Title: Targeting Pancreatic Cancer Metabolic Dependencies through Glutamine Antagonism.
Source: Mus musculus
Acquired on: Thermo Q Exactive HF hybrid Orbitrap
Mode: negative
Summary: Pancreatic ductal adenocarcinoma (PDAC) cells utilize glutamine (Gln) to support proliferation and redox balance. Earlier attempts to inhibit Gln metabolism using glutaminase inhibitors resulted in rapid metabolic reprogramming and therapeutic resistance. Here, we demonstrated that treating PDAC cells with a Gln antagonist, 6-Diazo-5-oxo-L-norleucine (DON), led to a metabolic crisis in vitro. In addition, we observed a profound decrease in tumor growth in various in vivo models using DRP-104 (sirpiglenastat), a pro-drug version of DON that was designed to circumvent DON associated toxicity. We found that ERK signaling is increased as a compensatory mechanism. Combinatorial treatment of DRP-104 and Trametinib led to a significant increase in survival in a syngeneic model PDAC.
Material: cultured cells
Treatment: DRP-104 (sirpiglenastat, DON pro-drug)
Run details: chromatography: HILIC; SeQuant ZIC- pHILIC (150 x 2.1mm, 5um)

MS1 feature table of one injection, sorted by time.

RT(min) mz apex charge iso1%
0.12 110.024 2.0e5 - -
0.12 121.927 2.0e5 - -
0.12 307.263 1.9e5 - -
0.12 91.037 1.8e5 - -
0.12 78.044 1.7e5 - -
0.12 121.905 1.6e5 - -
0.12 78.022 1.6e5 - -
0.12 137.034 1.5e5 - -
0.12 185.117 1.5e5 - -
0.12 96.008 1.5e5 - -
0.12 225.185 1.4e5 - -
0.12 213.185 1.4e5 - -
0.12 100.984 1.4e5 - -
0.12 83.013 1.4e5 - -
0.12 295.227 1.3e5 - -
0.12 108.044 1.2e5 - -
0.12 113.023 1.2e5 - -
0.12 239.140 1.1e5 - -
0.12 139.051 1.1e5 - -
0.12 125.023 1.0e5 - -
0.12 98.965 1.0e5 - -
0.12 180.032 1.0e5 - -
0.12 97.028 1.0e5 - -
0.12 271.227 9.8e4 - -
0.12 142.050 9.4e4 - -
0.12 112.039 9.3e4 - -
0.12 131.034 9.3e4 - -
0.12 159.102 9.2e4 - -
0.12 185.082 9.0e4 - -
0.12 151.039 8.9e4 - -
0.12 99.007 8.8e4 - -
0.12 78.044 8.8e4 - -
0.12 330.999 8.8e4 - -
0.12 327.232 8.7e4 - -
0.12 146.023 8.7e4 - -
0.12 331.263 8.7e4 - -
0.12 121.904 8.5e4 - -
0.12 78.021 8.4e4 - -
0.12 164.070 8.4e4 - -
0.12 141.054 8.3e4 - -
0.12 138.018 7.9e4 - -
0.12 121.948 7.8e4 - -
0.12 295.263 7.8e4 - -
0.12 158.125 7.3e4 - -
0.12 299.259 7.3e4 - -
0.12 145.086 7.2e4 - -
0.12 173.118 7.1e4 - -
0.12 121.053 7.0e4 - -
0.12 169.087 6.8e4 - -
0.12 185.154 6.8e4 - -
0.12 140.070 6.8e4 - -
0.12 121.925 6.7e4 - -
0.12 150.056 6.6e4 - -
0.12 135.030 6.6e4 - -
0.12 311.295 6.4e4 - -
0.12 329.248 6.4e4 - -
0.12 91.005 6.4e4 - -
0.12 101.042 6.3e4 - -
0.12 153.066 6.3e4 - -
0.12 180.989 6.2e4 - -
0.12 151.050 6.0e4 - -
0.12 267.196 6.0e4 - -
0.12 251.201 5.7e4 - -
0.12 140.034 5.5e4 - -
0.12 337.311 5.4e4 - -
0.12 140.071 5.4e4 - -
0.12 118.050 5.2e4 - -
0.12 231.006 5.2e4 - -
0.12 169.123 5.0e4 - -
0.12 144.111 4.9e4 - -
0.12 155.071 4.8e4 - -
0.12 152.070 4.8e4 - -
0.12 312.010 4.7e4 - -
0.12 78.033 4.6e4 - -
0.12 256.085 4.5e4 - -
0.12 242.175 4.5e4 - -
0.12 168.102 4.5e4 - -
0.12 187.133 4.5e4 - -
0.12 195.102 4.4e4 - -
0.12 79.956 4.4e4 - -
0.12 238.127 4.4e4 - -
0.12 150.054 4.4e4 - -
0.12 167.070 4.2e4 - -
0.12 164.034 4.2e4 - -
0.12 143.138 4.1e4 - -
0.12 147.029 4.1e4 - -
0.12 135.029 4.0e4 - -
0.12 121.903 3.9e4 - -
0.12 152.071 3.9e4 - -
0.12 101.078 3.9e4 - -
0.12 78.042 3.4e4 - -
0.12 153.030 3.4e4 - -
0.12 121.899 3.3e4 - -
0.12 129.018 3.2e4 - -
0.12 78.000 3.0e4 - -
0.14 94.028 1.8e5 - -
0.14 121.930 1.8e5 - -
0.14 127.014 1.6e5 - -
0.14 228.931 1.5e5 - -
0.14 124.039 1.5e5 - -
0.14 121.908 1.3e5 - -
0.14 95.979 1.2e5 - -
0.14 116.898 1.1e5 - -
0.14 102.018 1.0e5 - -
0.14 201.112 9.8e4 - -
0.14 131.034 9.4e4 - -
0.14 146.024 9.3e4 - -
0.14 78.023 9.3e4 - -
0.14 116.899 9.0e4 - -
0.14 239.059 8.9e4 - -
0.14 199.133 8.9e4 - -
0.14 78.034 8.5e4 - -
0.14 136.039 8.3e4 - -
0.14 121.039 7.3e4 - -
0.14 113.034 7.2e4 - -
0.14 277.143 7.1e4 - -
0.14 185.153 7.0e4 - -
0.14 151.040 6.7e4 - -
0.14 183.102 6.7e4 - -
0.14 123.055 6.7e4 - -
0.14 134.864 6.6e4 - -
0.14 164.071 6.4e4 - -
0.14 100.039 6.3e4 - -
0.14 126.055 6.2e4 - -
0.14 155.107 5.9e4 - -
0.14 110.024 5.8e4 - -
0.14 213.148 5.6e4 - -
0.14 139.050 5.4e4 - -
0.14 137.024 5.3e4 - -
0.14 154.050 5.3e4 - -
0.14 144.065 5.1e4 - -
0.14 163.061 5.0e4 - -
0.14 122.966 4.7e4 - -
0.14 123.007 4.6e4 - -
0.14 144.045 4.6e4 - -
0.14 209.118 4.5e4 - -
0.14 199.097 4.3e4 - -
0.14 163.039 4.2e4 - -
0.14 145.086 4.2e4 - -
0.14 155.082 4.2e4 - -
0.14 78.024 4.1e4 - -
0.14 197.117 3.8e4 - -
0.14 170.081 3.8e4 - -
0.14 78.047 3.8e4 - -
0.14 249.149 3.6e4 - -
0.14 121.885 3.6e4 - -
0.14 141.092 3.6e4 - -
0.14 78.036 3.5e4 - -
0.14 141.066 3.4e4 - -
0.14 165.066 3.3e4 - -
0.14 239.201 3.3e4 - -
0.14 78.049 3.3e4 - -
0.14 110.071 3.1e4 - -
0.14 98.966 2.8e4 - -
0.14 152.034 2.8e4 - -
0.14 172.097 2.8e4 - -
0.14 78.050 2.8e4 - -
0.14 211.133 2.7e4 - -
0.17 121.907 9.0e4 - -
0.17 205.159 8.5e4 - -
0.17 78.035 7.7e4 - -
0.17 134.865 6.9e4 - -
0.17 223.027 6.7e4 - -
0.17 122.084 5.9e4 - -
0.17 121.951 5.7e4 - -
0.17 117.018 5.7e4 - -
0.17 130.050 5.5e4 - -
0.17 247.169 4.7e4 - -
0.17 257.175 4.5e4 - -
0.17 83.049 4.4e4 - -
0.17 158.082 4.2e4 - -
0.17 261.185 4.1e4 - -
0.17 112.998 4.1e4 - -
0.17 158.081 4.1e4 - -
0.17 156.066 3.8e4 - -
0.17 136.862 3.8e4 - -
0.17 101.034 3.8e4 - -
0.17 121.974 3.7e4 - -
0.17 128.071 3.7e4 - -
0.17 173.081 3.7e4 - -
0.17 144.066 3.7e4 - -
0.17 264.160 3.6e4 - -
0.17 163.111 3.5e4 - -
0.17 152.045 3.4e4 - -
0.17 151.051 3.2e4 - -
0.17 173.045 3.1e4 - -
0.17 124.051 3.0e4 - -
0.17 155.045 2.9e4 - -
0.20 86.024 1.5e5 - -
0.20 72.008 1.3e5 - -
0.20 126.030 9.3e4 - -
0.20 235.169 9.3e4 - -
0.20 192.102 8.7e4 - -
0.20 121.928 7.3e4 - -
0.20 109.028 6.0e4 - -
0.20 87.019 5.8e4 - -
0.20 110.035 5.6e4 - -
0.20 187.097 5.3e4 - -
0.20 78.045 4.9e4 - -
0.20 220.146 4.7e4 - -
0.20 141.091 3.9e4 - -
0.20 163.113 3.7e4 - -
0.20 159.066 3.5e4 - -
0.24 94.996 4.5e4 - -
0.24 177.128 3.4e4 - -
0.27 92.020 1.9e5 - -
0.29 91.005 1.2e5 - -
0.31 157.086 5.8e4 - -
0.31 121.931 4.4e4 - -
0.31 89.038 3.0e4 - -
0.33 166.091 6.5e4 - -
0.33 142.025 3.9e4 - -
0.33 315.289 2.9e4 - -
0.38 107.035 1.9e5 - -
0.38 110.035 2.6e4 - -
0.40 165.040 3.0e4 - -
0.42 127.983 5.5e4 - -
0.42 143.071 2.7e4 - -
0.44 139.006 9.1e4 - -
0.44 166.014 6.6e4 - -
0.44 132.056 2.6e4 - -
0.51 121.927 2.7e4 - -
0.53 143.107 8.1e4 - -
0.53 134.864 6.3e4 - -
0.60 214.832 9.0e4 - -
0.60 166.015 7.0e4 - -
0.64 109.039 1.6e5 - -
0.64 92.024 1.0e5 - -
0.64 83.024 7.8e4 - -
0.64 91.029 6.0e4 - -
0.64 121.051 5.3e4 - -
0.64 82.040 5.0e4 - -
0.64 163.061 4.2e4 - -
0.64 145.051 3.6e4 - -
0.64 255.161 3.0e4 - -
0.67 93.018 2.7e4 - -
0.73 166.092 7.3e4 - -
0.75 89.042 4.2e4 - -
0.78 94.962 4.3e4 - -
0.78 91.005 4.1e4 - -
0.78 255.158 3.0e4 - -
0.80 121.927 3.5e4 - -
0.80 171.138 3.4e4 - -
0.80 162.959 3.4e4 - -
0.80 121.905 2.8e4 - -
0.87 93.018 2.9e4 - -
0.89 216.830 2.9e4 - -
0.89 149.046 2.8e4 - -
0.91 134.864 4.6e4 - -
0.91 128.036 4.0e4 - -
0.98 166.092 7.2e4 - -
1.04 212.834 8.5e4 - -
1.07 139.006 1.2e5 - -
1.07 203.834 9.7e4 - -
1.07 93.018 3.2e4 - -
1.07 207.829 3.2e4 - -
1.11 127.983 6.1e4 - -
1.11 329.287 4.1e4 - -
1.13 215.837 6.2e4 - -
1.13 114.901 3.2e4 - -
1.16 107.035 4.2e4 - -
1.16 94.996 4.1e4 - -
1.18 166.092 7.4e4 - -
1.18 128.035 6.0e4 - -
1.22 93.018 3.2e4 - -
1.27 127.983 6.1e4 - -
1.29 134.864 5.4e4 - -
1.29 355.097 3.4e4 - -
1.33 166.014 7.0e4 - -
1.38 167.057 1.3e5 1 6
1.40 121.923 2.6e4 - -
1.45 166.092 7.6e4 - -
1.47 91.037 4.3e4 - -
1.47 180.033 2.8e4 - -
1.47 162.959 2.7e4 - -
1.50 93.018 3.3e4 - -
1.57 205.832 1.1e5 - -
1.57 94.963 4.3e4 - -
1.59 111.019 3.3e4 - -
1.61 225.908 3.8e4 - -
1.61 224.803 3.5e4 - -
1.61 318.948 3.2e4 - -
1.64 166.013 4.1e4 - -
1.64 93.018 3.7e4 - -
1.64 127.982 3.5e4 - -
1.64 121.925 2.6e4 - -
1.68 121.925 2.6e4 - -
1.73 107.035 1.7e5 - -
1.73 166.015 7.8e4 - -
1.73 127.983 6.5e4 - -
1.73 132.055 3.1e4 - -
1.73 109.039 2.6e4 - -
1.75 162.959 2.8e4 - -
1.81 170.020 1.8e5 1 4
1.81 196.866 1.7e5 - -
1.81 232.924 2.6e4 - -
1.86 94.996 4.0e4 - -
1.88 107.035 6.6e4 - -
1.90 94.996 4.4e4 - -
1.90 166.013 3.6e4 - -
1.97 168.049 1.1e5 - -
1.97 166.016 7.2e4 - -
2.04 154.946 1.1e5 - -
2.04 166.092 8.0e4 - -
2.04 128.035 6.3e4 - -
2.04 279.009 3.2e4 - -
2.06 206.046 1.1e5 - -
2.06 377.141 4.0e4 - -
2.06 162.959 3.4e4 - -
2.08 129.012 4.5e4 - -
2.10 127.982 4.8e4 - -
2.13 166.092 6.9e4 - -
2.13 140.070 2.7e4 - -
2.17 132.867 1.9e5 - -
2.17 134.864 1.2e5 - -
2.17 223.798 2.7e4 - -
2.19 120.995 4.8e4 - -
2.25 836.536 5.4e4 - -
2.25 810.527 4.8e4 1 50
2.25 812.542 4.7e4 - -
2.25 732.480 3.9e4 1 37
2.25 449.249 3.4e4 2 39
2.25 795.516 3.0e4 1 67
2.25 94.997 2.7e4 - -
2.25 800.549 2.6e4 - -
2.28 819.516 1.8e5 1 58
2.28 745.500 1.6e5 1 49
2.28 857.515 1.2e5 1 55
2.28 499.378 9.9e4 1 28
2.28 771.516 8.5e4 1 50
2.28 869.551 6.5e4 1 59
2.28 166.093 4.7e4 - -
2.28 719.485 3.7e4 - -
2.28 875.562 3.2e4 1 50
2.28 743.484 3.2e4 - -
2.28 793.501 3.0e4 - -
2.31 859.531 1.8e5 1 57
2.31 379.752 9.1e4 2 48
2.31 833.515 8.7e4 1 49
2.31 911.562 7.4e4 1 52
2.31 479.283 6.8e4 1 28
2.31 871.566 4.7e4 1 50
2.31 873.547 4.3e4 1 46
2.31 814.558 4.3e4 1 57
2.31 914.582 4.2e4 - -
2.31 463.264 4.2e4 - -
2.31 797.531 3.7e4 1 61
2.31 91.037 3.5e4 - -
2.34 339.326 1.4e5 1 32
2.34 835.531 1.1e5 - -
2.34 392.760 9.0e4 2 43
2.34 799.547 6.2e4 - -
2.34 801.563 4.6e4 1 70
2.34 909.546 4.1e4 1 55
2.34 363.326 3.2e4 - -
2.34 791.484 2.6e4 - -
2.37 165.040 1.9e5 - -
2.37 337.310 1.7e5 1 23
2.37 646.612 1.2e5 - -
2.37 644.597 1.2e5 1 48
2.37 618.580 6.1e4 - -
2.37 121.941 5.4e4 - -
2.37 758.495 5.3e4 - -
2.37 335.295 4.9e4 - -
2.37 508.472 4.6e4 1 41
2.37 78.028 3.9e4 - -
2.37 698.555 3.1e4 1 51
2.37 714.505 3.0e4 - -
2.37 487.681 2.8e4 - -
2.37 767.522 2.7e4 - -
2.37 112.984 2.7e4 - -
2.40 78.039 8.0e4 - -
2.40 333.279 7.9e4 1 24
2.40 121.919 7.5e4 - -
2.40 913.577 6.4e4 - -
2.40 313.078 4.5e4 - -
2.40 336.438 4.0e4 - -
2.40 334.310 3.9e4 - -
2.40 309.222 2.9e4 - -
2.43 311.295 1.5e5 1 25
2.43 121.897 7.0e4 - -
2.43 287.237 7.0e4 - -
2.43 764.503 6.2e4 - -
2.43 91.036 4.9e4 - -
2.43 794.547 4.6e4 - -
2.43 538.519 3.8e4 1 55
2.43 94.963 3.0e4 - -
2.43 293.020 2.7e4 - -
2.43 309.174 2.7e4 - -
2.47 415.342 1.9e5 1 23
2.47 285.221 1.0e5 1 25
2.47 121.919 9.8e4 - -
2.47 121.941 8.3e4 - -
2.47 647.616 6.5e4 - -
2.47 78.040 5.9e4 - -
2.47 168.049 5.7e4 - -
2.47 261.222 5.1e4 - -
2.47 844.568 4.6e4 1 40
2.47 91.038 4.2e4 - -
2.47 805.577 4.0e4 - -
